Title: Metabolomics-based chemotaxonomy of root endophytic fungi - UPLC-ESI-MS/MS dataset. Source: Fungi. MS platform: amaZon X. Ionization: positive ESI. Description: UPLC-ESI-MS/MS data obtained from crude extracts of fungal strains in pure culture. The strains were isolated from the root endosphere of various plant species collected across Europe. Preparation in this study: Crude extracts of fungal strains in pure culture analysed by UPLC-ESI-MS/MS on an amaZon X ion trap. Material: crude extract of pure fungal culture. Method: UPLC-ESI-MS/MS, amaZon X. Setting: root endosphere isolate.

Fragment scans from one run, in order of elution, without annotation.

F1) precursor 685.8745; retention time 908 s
Mass,Height
683.2920,100
515.2260,81
286.8661,50
459.1080,48
625.3032,48
639.2013,43
603.2977,41
507.1169,41
232.8033,41
670.2478,39
683.5230,37
629.3036,37
637.6784,29
615.2723,27
601.1465,25
429.1784,24
455.0842,23
415.8654,21
227.1779,20
597.2808,20
506.2412,19
383.0202,18
668.4895,15
665.5676,13
504.1144,11
664.5638,10
599.4274,8
420.1432,7

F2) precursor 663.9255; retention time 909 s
Mass,Height
607.3085,100
551.2198,89
552.2397,35
495.1508,25
608.2402,24
496.1753,15
551.7980,3
607.8517,3
608.6639,1

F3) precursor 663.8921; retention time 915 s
Mass,Height
607.3085,100
551.2030,94
552.2172,34
495.0895,24
608.3243,24
496.0921,19
496.2463,8
551.8110,5
320.0846,3
607.9921,3
593.5531,3
547.2991,3
446.1493,3
606.9305,3
438.9904,2
489.1754,2
605.6150,2
407.1475,2
553.4318,2
283.2724,2
661.4568,2
491.1473,2
393.0842,2
662.3402,1
553.1225,1
476.1468,1
579.5220,1
559.3043,1

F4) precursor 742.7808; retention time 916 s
Mass,Height
663.3940,100
664.3795,33
607.3347,24
608.2384,9
551.2422,4
695.4467,2
718.9907,2
675.4073,1
582.3342,1
608.4390,1
597.3973,1
662.6475,1

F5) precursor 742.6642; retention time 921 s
Mass,Height
663.3820,100
607.3422,30
664.4713,28
608.2732,7
551.2644,6
608.4635,4
552.1860,3
606.3451,2
287.0532,2
700.2720,2
666.1337,1
298.7261,1
571.2942,1
740.6779,1
675.6816,1
726.3339,1
661.2405,1
641.3343,1

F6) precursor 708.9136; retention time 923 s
Mass,Height
663.4070,100
664.3917,44
607.3236,34
608.2905,24
551.2281,5
691.3865,4
694.2279,4
639.4063,3
552.2202,2
692.4276,2
641.4159,2
489.1724,2
277.2066,1
693.3359,1
445.3050,1
662.9837,1
592.3347,1
525.0531,1
587.3598,1
567.2412,1

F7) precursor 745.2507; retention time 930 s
Mass,Height
664.4421,100
663.4340,61
665.4041,39
496.0220,17
607.2910,13
558.8074,13
608.2495,11
619.4282,9
701.5528,8
587.0847,8
461.2719,8
742.4136,7
488.1155,7
659.3039,7
705.6470,7
725.4678,7
615.4280,7
676.4593,7
300.9593,6
571.4874,5
608.4397,5
697.2410,5
601.3349,4
743.7132,4
551.1157,3
666.5203,3
517.1149,3
430.0202,3

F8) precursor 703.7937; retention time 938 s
Mass,Height
569.2872,100
388.9678,86
418.9594,71
419.9976,37
591.3145,36
685.4570,30
622.3885,26
701.5278,26
570.2744,23
619.3357,22
674.4709,19
657.3343,18
389.0488,17
285.0053,16
564.9364,13
571.3006,13
673.4481,13
686.4877,12
569.7489,12
701.2664,10
486.8966,9
406.1158,9
612.4286,9
309.1155,9
476.1783,8
409.1465,8
328.9767,8
547.1475,8

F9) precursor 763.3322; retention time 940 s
Mass,Height
681.3499,100
529.2339,70
682.3378,48
547.2906,44
530.2544,33
413.0862,25
561.2227,10
412.8708,10
414.1361,8
546.2923,7
562.3169,7
680.2117,6
546.7629,6
663.2360,6
548.2013,5
548.3866,5
547.8532,5
683.1538,5
756.4595,5
543.1949,4
683.3106,4
663.8344,4
545.0767,4
703.4311,4
683.5649,4
578.8660,4
704.2695,3
549.4907,3

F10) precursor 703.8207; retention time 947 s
Mass,Height
701.4453,100
569.1860,78
566.8665,73
666.9616,61
388.8969,47
616.4603,44
566.1478,40
475.0353,36
246.0217,35
621.4276,35
368.1467,31
503.0403,30
531.3163,28
569.3691,28
460.0220,25
383.0212,24
657.0533,24
503.2794,24
558.2684,23
447.3979,23
517.2186,22
461.2049,22
357.9000,21
348.9589,21
504.4278,18
633.0530,18
552.4600,18
535.3027,18

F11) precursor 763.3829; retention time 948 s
Mass,Height
460.8657,100
683.4908,97
703.6054,85
663.5685,83
322.8346,82
625.3033,77
694.6794,75
682.4871,74
481.1467,66
548.1160,65
674.3035,63
696.3345,63
640.4600,55
681.2410,53
414.1789,52
717.4584,42
269.1778,35
581.1774,35
413.0533,34
680.1784,33
744.3655,22
507.2074,20
707.4257,16
725.4270,15
485.1143,15
556.3336,15
718.4274,12
530.3291,11

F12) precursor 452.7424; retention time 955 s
Mass,Height
312.2834,100
313.2924,23
172.1728,13
314.1907,9
239.0316,7
311.9035,5
368.6987,5
310.2721,4
407.1131,4
184.1187,3
274.9598,3
183.9283,2
308.9507,2
228.9904,2
436.2092,2
185.0842,1

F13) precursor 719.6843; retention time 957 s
Mass,Height
675.5218,100
649.3032,89
552.1157,79
599.3346,74
637.4258,69
674.3658,50
505.3664,49
589.2714,38
287.0531,36
657.1596,30
717.6937,29
700.2402,29
492.2097,29
664.3035,28
641.2715,27
547.3655,26
527.1786,25
560.0955,25
639.9279,25
503.8562,24
622.4584,23
658.4299,23
476.1784,18
716.4282,15
561.0826,14
451.2077,13
549.1475,13
459.1154,12

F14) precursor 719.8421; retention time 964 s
Mass,Height
717.5833,100
495.0182,55
592.5218,28
671.3830,26
638.1486,24
476.0221,23
577.2137,19
700.5836,18
277.9279,17
505.0810,17
631.3655,16
672.6469,15
637.2403,14
461.0850,14
396.8651,13
702.2410,11
674.4595,11
573.4902,9
607.2701,9
656.5895,8
439.1764,8
633.3641,6
477.0835,6
529.1779,5
475.2711,5
657.8637,5
449.3333,4
658.9844,3

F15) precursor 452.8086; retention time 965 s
Mass,Height
312.2368,100
313.2033,23
172.1695,12
310.2177,8
184.2227,5
407.1458,4
240.0088,4
434.1266,3
173.1465,3
409.3342,2
202.1154,2
238.8977,2
424.9601,2
341.1787,2
296.2717,2
313.9905,1

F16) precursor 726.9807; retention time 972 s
Mass,Height
681.4053,100
682.3841,77
641.2734,45
715.8032,36
406.3030,20
411.1979,16
469.0849,16
395.0848,15
561.4324,15
680.6815,14
681.0605,14
724.5392,14
497.1468,12
669.4907,11
547.2742,10
587.2100,10
561.2405,10
708.7097,9
709.4901,9
543.1466,9
447.2094,9
679.3340,9
470.3354,8
655.2710,7
420.2722,6
680.4274,6
374.9889,5
663.1765,4

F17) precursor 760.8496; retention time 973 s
Mass,Height
681.3587,100
682.4976,41
682.3117,31
561.1158,15
624.1510,7
663.3011,7
700.6782,7
503.3471,7
600.2513,6
562.0864,6
542.4906,6
575.2092,5
504.2317,4
478.1469,4
251.0219,4
553.9905,4
699.6263,4
543.2092,4
680.3052,4
424.0529,4
601.3346,4
463.0842,4
411.0532,3
527.2407,3
546.9287,3
673.4287,3
693.3975,3
599.2404,3

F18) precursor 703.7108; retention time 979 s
Mass,Height
635.3969,100
622.3345,75
296.8656,74
569.4083,71
587.3966,70
601.3765,69
687.5034,68
503.0644,55
276.1955,53
447.0237,52
589.2365,51
487.0219,45
570.2719,44
441.0529,44
658.2095,37
574.6473,36
281.1780,35
214.1148,35
489.1467,33
417.0570,32
685.3661,27
418.8031,23
444.9592,22
517.4264,15
572.2704,12
442.0488,10
543.5874,10
619.5799,9

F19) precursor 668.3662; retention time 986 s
Mass,Height
586.3252,100
587.3488,42
588.3208,10
589.3613,2
586.8550,1
531.3578,1

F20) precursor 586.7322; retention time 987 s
Mass,Height
530.2548,100
474.1523,82
475.1496,33
531.2374,23
371.0121,2
530.8270,1

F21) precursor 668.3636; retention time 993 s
Mass,Height
586.3396,100
587.3029,90
588.3536,12
648.5497,2
589.3497,2
579.2094,2
501.1231,2
419.0847,2
331.0529,2
599.3049,1
589.1155,1
665.5333,1
227.9907,1
585.4602,1
566.3030,1
277.9912,1
461.9343,1

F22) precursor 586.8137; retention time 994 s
Mass,Height
530.2178,100
474.1523,78
475.1229,28
531.1019,14
531.2770,6
312.2412,5
567.2978,5
418.0530,4
370.8225,4
476.2715,4
321.2717,4
540.2682,3
516.9282,3
531.6536,3
532.6495,3
371.0067,3
567.4609,2
371.9906,2
492.3653,2
197.9275,2
505.1464,2
532.1801,2
566.9017,2
498.9914,2
566.5528,1
567.6598,1
503.0851,1
457.0228,1

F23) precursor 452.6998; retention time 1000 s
Mass,Height
312.2419,100
313.3131,24
310.3448,11
184.0217,6
172.2040,5
314.3000,4
311.1559,4
173.0325,3
407.1334,3
171.9282,3
266.9281,3
163.0218,3
173.1788,2
170.1461,2
408.3344,2
434.6751,2
175.0842,2
247.0840,2
253.0529,2
239.1773,1
371.1763,1
218.9892,1
407.6551,1

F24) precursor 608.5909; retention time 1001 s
Mass,Height
606.3281,100
523.3347,72
552.2172,64
522.2402,58
509.0533,56
563.1780,49
606.0917,45
588.6162,40
530.0215,40
589.2457,39
524.0529,39
497.3695,38
392.7717,33
577.0531,33
495.1160,28
482.2098,24
551.2098,23
560.3035,22
534.3661,21
294.3415,20
459.3041,18
293.1156,17
541.2400,16
590.3015,16
525.2097,16
462.9570,12
577.3171,12
591.0829,11

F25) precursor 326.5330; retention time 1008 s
Mass,Height
186.1460,100
282.2653,20
187.0710,11
184.0523,3

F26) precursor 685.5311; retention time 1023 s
Mass,Height
617.4794,100
618.4312,31
603.1125,19
667.4293,18
471.4285,16
683.4489,16
419.9278,15
641.3037,13
599.2247,13
379.3038,12
411.0533,11
668.3074,11
598.3838,11
644.3057,11
666.5099,11
640.2947,10
601.0640,9
592.0533,8
419.0312,8
669.2723,8
612.3028,7
601.6236,7
296.7716,7
196.0538,7
668.7438,6
381.6779,6
511.1778,6
597.1774,6

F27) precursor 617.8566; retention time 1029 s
Mass,Height
361.1858,100
606.5222,98
351.7719,81
358.9871,79
536.5086,74
340.1207,69
312.7093,57
534.7650,57
537.2024,52
362.0743,52
452.5238,49
485.3660,45
535.8794,43
555.5219,42
322.9606,42
343.1780,42
360.9446,39
600.3972,38
547.7095,33
314.0538,33
581.3667,32
384.9603,27
581.9589,27
458.8653,26
598.3336,22
609.3354,21
517.4315,21
533.9807,20

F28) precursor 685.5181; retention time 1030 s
Mass,Height
667.5735,100
602.5875,90
666.5545,77
617.4294,74
601.0912,73
666.8090,70
535.4609,53
640.3129,44
558.2721,43
603.4551,40
666.2745,30
496.9294,28
393.2432,28
428.8916,26
578.1796,25
467.0218,25
586.4279,25
454.1157,23
603.0393,23
638.7168,22
649.5848,22
683.5531,21
603.7445,19
639.7412,19
618.3483,19
478.1160,18
587.3986,17
669.4056,17

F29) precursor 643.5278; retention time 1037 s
Mass,Height
625.1262,100
361.0961,72
558.9269,54
622.0239,50
415.0619,50
560.9154,41
559.1538,38
585.1780,36
339.0576,34
627.1465,34
479.2400,28
454.9603,26
558.0529,26
483.3651,26
641.7112,25
625.7397,25
601.2722,25
626.2100,25
388.7093,23
562.2726,22
376.0531,21
560.1814,21
597.4279,21
624.5166,20
233.0842,19
491.0839,17
499.0210,16
515.2100,16

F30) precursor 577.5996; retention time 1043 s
Mass,Height
341.2093,100
199.2406,82
207.0218,74
544.1477,67
323.0842,59
494.2404,57
265.0801,56
557.6479,52
447.1156,47
515.0527,42
495.0530,35
541.9904,35
559.2743,34
551.3658,33
495.7402,33
554.4917,32
270.9279,31
297.7289,31
530.4276,27
534.9630,27
313.1455,23
325.9892,18
575.3737,15
421.1008,14
574.1950,13
297.2665,8
221.1723,7
265.9865,6
